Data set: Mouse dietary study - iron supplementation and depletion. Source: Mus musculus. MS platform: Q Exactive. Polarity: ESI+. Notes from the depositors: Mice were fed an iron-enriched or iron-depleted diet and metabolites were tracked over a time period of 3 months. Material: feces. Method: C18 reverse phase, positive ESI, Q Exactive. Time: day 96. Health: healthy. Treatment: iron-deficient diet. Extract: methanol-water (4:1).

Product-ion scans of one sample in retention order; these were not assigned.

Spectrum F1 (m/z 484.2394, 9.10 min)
104.1074:2, 124.9378:7, 142.0361:1,
151.8544:1, 167.9799:32, 185.9901:2,
195.0024:1, 234.9964:2, 309.3520:2,
310.3658:2, 312.2611:4, 393.4197:2,
423.1886:100, 423.2397:2, 438.2653:3,
441.1973:4, 479.9929:1, 484.2420:39

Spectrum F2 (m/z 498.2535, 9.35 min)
81.0706:1, 88.0400:1, 95.0859:1,
124.9377:8, 142.9488:1, 155.0113:3,
167.9800:30, 184.0739:2, 185.9903:3,
216.9860:2, 234.9948:1, 313.2735:4,
325.2744:2, 326.2769:7, 437.2045:100,
455.2137:3, 498.2560:39

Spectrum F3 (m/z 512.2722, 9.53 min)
124.9379:7, 142.0265:27, 155.0105:2,
167.9799:32, 185.9901:2, 215.0638:1,
221.9998:1, 294.2267:2, 309.3678:2,
340.2915:2, 451.2198:100, 451.2745:2,
512.2723:45

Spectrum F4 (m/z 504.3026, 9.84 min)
109.1016:2, 120.9667:11, 145.9985:3,
164.0085:3, 176.9927:4, 195.0029:11,
310.7226:2, 324.2619:2, 338.2759:2,
341.3053:32, 363.2902:2, 381.2976:4,
434.0444:1, 443.2537:26, 461.1977:3,
461.2644:100, 461.3171:2, 461.3321:3,
486.3665:14, 504.3073:26

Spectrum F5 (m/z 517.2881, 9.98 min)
89.0599:2, 91.9248:2, 109.1016:2,
115.0229:2, 122.8760:1, 158.9810:2,
161.8743:2, 176.9927:50, 195.0032:17,
251.0044:3, 251.0295:38, 321.2782:2,
328.8719:2, 339.2779:2, 425.2431:15,
443.2509:4, 471.2902:2, 488.8539:2,
499.2743:2, 499.3380:4, 517.2877:100

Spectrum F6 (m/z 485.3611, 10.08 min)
187.0369:69, 313.2750:1, 321.2767:88,
467.3489:1, 485.3605:100

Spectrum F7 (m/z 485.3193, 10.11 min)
187.0368:74, 321.2767:100, 485.3251:87

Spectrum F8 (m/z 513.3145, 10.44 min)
81.0696:4, 83.0861:2, 85.1008:5,
95.0851:6, 97.1018:3, 98.9848:6,
109.1018:4, 111.1162:2, 123.1161:2,
155.0107:12, 173.0210:3, 197.0811:4,
267.2685:1, 341.3054:100, 477.2975:6,
495.3435:1

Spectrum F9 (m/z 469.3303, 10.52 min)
90.9773:3, 93.8598:2, 128.9543:4,
158.9634:2, 159.0922:4, 184.1094:2,
187.0368:14, 188.0452:7, 188.0707:3,
205.0972:2, 226.9509:3, 317.2132:3,
425.2811:3, 425.3395:80, 443.3502:100,
451.3191:29

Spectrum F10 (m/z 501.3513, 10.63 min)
78.0771:1, 95.0861:1, 109.1016:1,
157.0627:6, 165.0928:2, 173.0581:2,
175.0739:8, 186.0653:2, 201.0533:3,
219.0629:22, 305.2823:4, 422.9933:1,
429.2971:3, 439.3545:3, 457.3665:11,
468.3595:31, 469.3666:4, 483.3455:29,
501.3545:100

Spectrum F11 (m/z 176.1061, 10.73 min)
82.0532:6, 93.0453:5, 94.0531:15,
95.0609:4, 96.0450:1, 108.0569:1,
108.0687:4, 109.0401:3, 120.0559:1,
134.0715:46, 135.0793:100, 136.0746:3,
136.0869:1, 149.0822:2, 153.0898:3,
161.0824:2, 176.1060:40

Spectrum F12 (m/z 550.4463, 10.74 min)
79.0551:62, 81.0707:62, 91.0545:38,
93.0705:91, 95.0861:100, 107.0866:61,
119.0817:83, 123.1167:45, 133.1017:66,
159.1172:60, 165.0917:79, 383.2943:48

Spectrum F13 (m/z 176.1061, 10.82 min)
82.0532:7, 93.0453:5, 94.0532:14,
95.0610:4, 96.0450:2, 108.0687:5,
109.0401:2, 120.0560:1, 134.0715:45,
135.0793:100, 136.0745:3, 136.0867:1,
149.0822:1, 153.0898:4, 161.0824:2,
176.1060:43

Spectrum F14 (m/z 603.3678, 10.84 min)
81.0709:7, 91.9255:4, 95.0859:6,
191.1180:5, 275.9211:5, 287.1978:5,
359.9773:5, 427.8977:6, 585.4514:16,
603.3654:100

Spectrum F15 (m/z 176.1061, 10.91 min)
82.0532:8, 93.0453:4, 94.0531:14,
95.0609:4, 96.0449:1, 108.0686:5,
109.0400:2, 120.0559:1, 134.0715:46,
135.0792:100, 136.0745:2, 136.0867:1,
149.0824:1, 153.0897:4, 161.0823:2,
176.1059:41

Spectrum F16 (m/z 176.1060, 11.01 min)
82.0532:8, 93.0453:4, 94.0531:14,
95.0609:4, 96.0449:1, 108.0687:5,
109.0401:2, 120.0560:2, 134.0715:45,
135.0792:100, 136.0744:3, 136.0867:1,
149.0823:1, 153.0897:4, 161.0823:2,
176.1059:43

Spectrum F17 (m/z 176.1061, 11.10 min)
82.0532:7, 93.0453:5, 94.0531:15,
95.0609:4, 96.0450:1, 108.0686:5,
109.0401:2, 120.0560:1, 126.0426:1,
134.0715:46, 135.0792:100, 136.0745:2,
136.0868:1, 149.0822:1, 153.0897:4,
161.0823:2, 176.1058:40

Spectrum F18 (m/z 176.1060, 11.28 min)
82.0532:6, 93.0453:5, 94.0531:15,
95.0609:4, 96.0449:2, 108.0686:4,
109.0400:3, 120.0559:1, 134.0715:46,
135.0792:100, 136.0744:2, 136.0868:1,
153.0897:4, 161.0822:2, 176.1058:41

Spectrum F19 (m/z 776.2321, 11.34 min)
91.0580:53, 149.0451:10, 167.0559:26,
223.0636:29, 225.0428:20, 239.0950:5,
268.9789:7, 281.0515:11, 285.0101:61,
297.0811:5, 299.0296:4, 299.0621:69,
303.0202:5, 342.9971:5, 344.9755:5,
355.0704:100, 359.0289:59, 371.1020:24,
373.0804:7, 415.0355:6, 429.0894:28,
445.1211:6

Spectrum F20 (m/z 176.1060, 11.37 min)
82.0532:6, 93.0453:4, 94.0532:12,
95.0609:3, 96.0450:1, 108.0687:4,
109.0401:2, 120.0560:1, 126.0425:1,
134.0715:41, 135.0793:100, 136.0746:2,
136.0870:1, 149.0824:1, 153.0898:4,
161.0825:1, 176.1059:43

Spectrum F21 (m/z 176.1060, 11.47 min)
82.0532:6, 93.0453:4, 94.0531:15,
95.0609:3, 96.0449:2, 108.0686:5,
109.0400:3, 120.0558:1, 134.0715:47,
135.0792:100, 136.0744:2, 136.0867:1,
153.0897:4, 161.0824:2, 176.1059:40

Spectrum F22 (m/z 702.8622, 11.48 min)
90.9773:43, 91.9233:2, 142.8780:1,
158.9643:56, 226.9518:100, 294.9400:7,
313.7070:1, 362.9266:17, 430.9141:5,
488.4515:1

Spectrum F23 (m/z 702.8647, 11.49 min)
90.9773:38, 158.9642:52, 221.1255:1,
226.9517:100, 294.9396:7, 362.9268:20,
430.9143:6, 509.2418:1, 634.4517:1,
700.2694:1

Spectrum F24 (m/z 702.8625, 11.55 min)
90.9773:40, 158.9644:56, 226.9518:100,
294.9397:6, 362.9267:19, 430.9157:5

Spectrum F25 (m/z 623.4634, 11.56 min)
96.0185:3, 108.9845:3, 140.8715:2,
180.1133:3, 201.1249:3, 202.7944:2,
231.1355:14, 264.2694:3, 273.1470:6,
277.8281:3, 287.1623:11, 309.3712:4,
330.2170:56, 331.2253:3, 623.4659:100

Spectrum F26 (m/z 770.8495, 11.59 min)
90.9773:33, 91.9241:2, 158.9644:48,
226.9518:100, 294.9389:5, 362.9265:21,
424.0152:1, 430.9148:8, 499.8894:1,
530.3622:1, 697.4059:1, 716.6124:1,
752.6382:1

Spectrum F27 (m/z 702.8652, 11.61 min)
90.9773:41, 158.9643:56, 226.9518:100,
294.9402:5, 362.9268:16, 430.9121:4,
512.2252:1, 634.4478:1

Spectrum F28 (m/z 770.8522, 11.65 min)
88.9690:1, 90.9773:37, 158.9643:54,
226.9189:1, 226.9517:100, 294.9389:6,
317.1876:1, 362.9269:23, 365.4525:1,
404.7396:1, 430.9144:7, 558.6963:1,
631.6391:1

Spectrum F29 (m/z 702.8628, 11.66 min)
90.9773:40, 158.9643:50, 226.9517:100,
294.9395:8, 362.9266:17, 430.9130:5,
634.4458:1

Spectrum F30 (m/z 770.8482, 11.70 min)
90.9773:36, 91.9232:2, 158.9643:50,
226.9518:100, 294.9388:5, 362.9262:22,
430.9142:12
